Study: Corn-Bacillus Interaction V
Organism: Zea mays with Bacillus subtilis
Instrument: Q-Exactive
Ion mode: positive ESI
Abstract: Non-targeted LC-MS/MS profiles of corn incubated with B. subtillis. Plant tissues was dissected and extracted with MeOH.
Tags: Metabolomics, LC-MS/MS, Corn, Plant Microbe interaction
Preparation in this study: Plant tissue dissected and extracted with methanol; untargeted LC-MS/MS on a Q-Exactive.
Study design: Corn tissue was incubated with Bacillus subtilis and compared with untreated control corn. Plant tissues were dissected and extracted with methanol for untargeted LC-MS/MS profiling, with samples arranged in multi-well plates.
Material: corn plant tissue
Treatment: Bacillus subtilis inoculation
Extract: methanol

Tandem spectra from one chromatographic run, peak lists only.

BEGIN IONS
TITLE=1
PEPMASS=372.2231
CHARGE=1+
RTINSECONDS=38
86.097 4
89.060 5
103.075 44
116.072 13
133.087 6
138.056 18
165.112 100
166.050 34
211.058 71
309.109 6
372.224 23
END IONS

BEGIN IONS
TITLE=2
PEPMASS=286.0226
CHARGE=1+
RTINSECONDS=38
130.982 10
155.002 19
158.996 6
164.034 5
168.981 5
173.012 31
175.028 9
182.996 8
186.991 22
201.007 25
205.002 12
219.018 38
226.986 6
237.028 11
244.997 66
246.000 5
263.007 100
264.011 9
END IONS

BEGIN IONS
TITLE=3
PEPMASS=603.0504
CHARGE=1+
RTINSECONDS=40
155.001 9
157.017 7
173.012 14
175.028 15
182.996 7
186.991 13
201.007 46
205.002 7
219.018 69
226.986 7
237.028 13
244.997 68
246.000 6
263.007 100
264.010 9
371.029 8
415.018 34
416.022 7
END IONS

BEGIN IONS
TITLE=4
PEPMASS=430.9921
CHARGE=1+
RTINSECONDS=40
90.948 32
104.963 59
122.974 27
140.068 43
170.974 52
172.990 77
173.012 21
184.954 28
187.005 23
188.985 28
201.010 44
202.964 29
216.979 91
219.018 67
244.997 68
263.007 100
266.995 30
310.985 24
END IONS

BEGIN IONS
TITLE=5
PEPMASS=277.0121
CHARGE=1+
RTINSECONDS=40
122.977 8
140.986 37
153.018 14
158.997 100
168.983 9
177.007 29
182.012 9
186.991 94
187.995 7
205.002 55
210.008 17
212.971 18
230.981 89
231.988 7
233.023 33
244.992 13
248.992 38
253.997 10
END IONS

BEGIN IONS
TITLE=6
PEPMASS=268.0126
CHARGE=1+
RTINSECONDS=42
116.966 14
130.982 44
147.044 22
148.048 13
155.002 31
158.997 14
173.012 66
175.028 14
186.991 40
196.992 15
201.007 37
204.102 24
205.002 22
205.105 27
219.018 61
237.028 16
244.997 72
263.007 100
END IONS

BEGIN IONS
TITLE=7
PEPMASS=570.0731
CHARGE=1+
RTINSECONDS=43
166.212 6
201.009 12
219.021 30
237.032 27
238.006 13
240.020 8
245.000 11
256.013 51
258.032 8
263.010 11
280.012 100
298.023 44
322.024 45
340.038 12
364.039 8
382.045 40
383.052 8
400.060 13
END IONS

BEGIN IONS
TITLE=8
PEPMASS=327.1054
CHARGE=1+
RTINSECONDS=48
85.029 11
97.029 5
120.082 15
127.040 4
162.092 9
165.052 100
166.055 7
166.089 15
167.068 9
185.045 7
208.100 5
237.032 5
292.124 4
327.105 40
END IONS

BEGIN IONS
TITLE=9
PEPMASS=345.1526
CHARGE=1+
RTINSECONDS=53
102.091 9
113.024 1
136.041 4
138.057 3
164.034 18
165.038 6
165.090 2
166.050 7
170.027 7
182.047 2
194.048 2
196.043 5
198.024 2
203.056 3
210.022 6
242.048 6
327.145 2
345.153 100
END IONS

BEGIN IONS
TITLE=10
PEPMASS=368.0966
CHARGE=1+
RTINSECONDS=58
153.092 5
171.103 14
185.045 25
188.005 4
206.043 100
207.010 4
207.031 5
207.048 8
207.065 11
303.017 4
368.095 48
END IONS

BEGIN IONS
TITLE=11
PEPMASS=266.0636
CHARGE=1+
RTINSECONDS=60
136.077 7
147.044 47
148.047 6
204.102 100
205.106 17
234.037 8
266.063 28
END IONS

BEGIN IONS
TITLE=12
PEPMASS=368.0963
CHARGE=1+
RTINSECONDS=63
171.104 6
185.042 26
206.043 100
207.031 6
207.048 7
207.066 7
368.096 46
END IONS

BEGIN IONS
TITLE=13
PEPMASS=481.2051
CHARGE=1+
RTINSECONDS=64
140.070 5
188.072 4
259.123 10
277.129 55
278.135 5
302.124 28
319.117 5
319.151 100
320.155 21
481.204 28
END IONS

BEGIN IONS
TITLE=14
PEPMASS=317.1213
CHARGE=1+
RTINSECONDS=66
83.051 5
84.960 6
85.029 9
86.097 25
116.072 5
121.067 8
155.070 33
185.044 11
200.142 8
237.207 6
249.064 5
267.887 10
285.897 7
306.917 8
317.121 100
END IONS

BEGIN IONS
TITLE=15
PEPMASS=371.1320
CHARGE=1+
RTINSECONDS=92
85.029 5
87.045 5
124.088 5
144.066 4
147.046 4
161.093 7
162.057 14
208.063 5
209.079 100
210.085 9
211.094 88
227.020 22
371.130 39
END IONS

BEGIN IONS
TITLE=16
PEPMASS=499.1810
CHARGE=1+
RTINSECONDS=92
109.030 3
140.070 13
147.045 3
156.085 3
205.050 4
234.217 3
234.992 4
271.082 7
275.996 4
337.096 14
378.029 7
499.178 100
END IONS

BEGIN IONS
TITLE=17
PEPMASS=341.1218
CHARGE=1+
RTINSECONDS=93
84.960 68
85.029 7
89.061 8
97.029 7
102.971 16
103.040 16
115.077 17
143.072 24
161.083 7
179.068 100
180.073 9
181.050 11
181.084 34
185.045 17
278.001 6
296.011 13
297.158 7
341.126 61
END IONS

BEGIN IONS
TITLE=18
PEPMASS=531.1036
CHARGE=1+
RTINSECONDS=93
158.997 53
177.009 29
177.034 13
185.014 26
196.043 49
198.024 11
203.025 22
210.024 10
219.018 57
237.029 52
245.037 9
261.028 61
279.038 100
299.071 15
321.055 22
363.067 23
383.071 9
397.086 24
END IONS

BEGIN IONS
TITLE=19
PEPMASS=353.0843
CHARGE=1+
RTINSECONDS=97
185.043 11
191.032 100
191.068 73
192.035 11
192.074 8
192.993 24
193.086 8
230.140 19
290.104 4
308.905 6
353.088 18
END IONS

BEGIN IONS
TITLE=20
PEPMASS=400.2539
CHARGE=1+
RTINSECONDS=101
85.029 7
101.061 7
117.091 44
123.118 7
129.056 6
135.103 5
193.143 100
194.148 10
202.108 41
232.933 6
234.994 6
239.089 29
240.123 12
356.045 7
374.061 4
END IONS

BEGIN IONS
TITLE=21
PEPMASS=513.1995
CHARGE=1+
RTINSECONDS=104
140.068 79
205.049 4
250.085 3
285.099 8
513.197 100
END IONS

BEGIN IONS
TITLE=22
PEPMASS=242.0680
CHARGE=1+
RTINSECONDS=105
98.975 6
116.986 5
138.055 7
153.044 5
158.997 6
166.050 20
177.007 6
181.039 7
194.009 13
196.061 43
197.012 19
197.064 5
209.032 39
210.036 5
215.023 9
224.056 100
225.059 13
END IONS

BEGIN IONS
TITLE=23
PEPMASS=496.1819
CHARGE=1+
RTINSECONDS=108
105.071 7
112.113 6
124.041 7
129.140 7
133.066 13
147.046 9
149.062 19
161.060 69
162.064 10
167.070 66
168.076 9
181.086 76
182.089 13
193.086 77
194.092 11
211.097 100
212.100 16
268.086 7
END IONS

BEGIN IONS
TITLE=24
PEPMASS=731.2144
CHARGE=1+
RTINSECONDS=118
150.055 11
166.050 22
178.050 100
179.053 10
194.045 24
196.061 27
212.055 10
END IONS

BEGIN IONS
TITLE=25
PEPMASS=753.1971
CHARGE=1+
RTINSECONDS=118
185.042 11
218.043 8
231.048 4
380.096 100
381.099 19
396.090 7
END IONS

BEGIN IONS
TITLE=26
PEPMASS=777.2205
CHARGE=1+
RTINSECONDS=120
123.044 4
137.047 5
153.055 5
166.050 88
167.054 8
181.037 12
194.045 100
195.048 11
196.061 61
197.064 7
212.055 38
213.059 4
224.056 94
225.059 13
242.066 22
END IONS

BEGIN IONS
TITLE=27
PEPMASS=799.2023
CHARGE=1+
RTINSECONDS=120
185.042 82
186.046 7
191.055 14
203.053 18
231.048 48
232.051 4
396.090 14
426.101 100
427.104 21
END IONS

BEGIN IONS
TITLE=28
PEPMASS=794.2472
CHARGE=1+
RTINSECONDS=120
85.029 5
153.055 4
166.050 20
181.037 11
194.045 20
196.061 63
197.064 6
212.056 11
224.056 100
225.059 13
242.066 48
243.069 6
END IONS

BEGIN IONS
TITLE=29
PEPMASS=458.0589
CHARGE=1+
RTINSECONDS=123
84.960 14
98.976 19
116.987 12
219.021 12
237.032 12
254.034 91
255.040 12
270.028 51
272.044 79
282.033 12
288.039 21
292.018 13
294.028 100
295.037 13
297.135 16
310.024 16
312.039 97
313.042 15
END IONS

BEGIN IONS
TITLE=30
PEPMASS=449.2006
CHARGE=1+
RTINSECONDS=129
215.126 12
287.146 100
288.150 16
449.199 9
END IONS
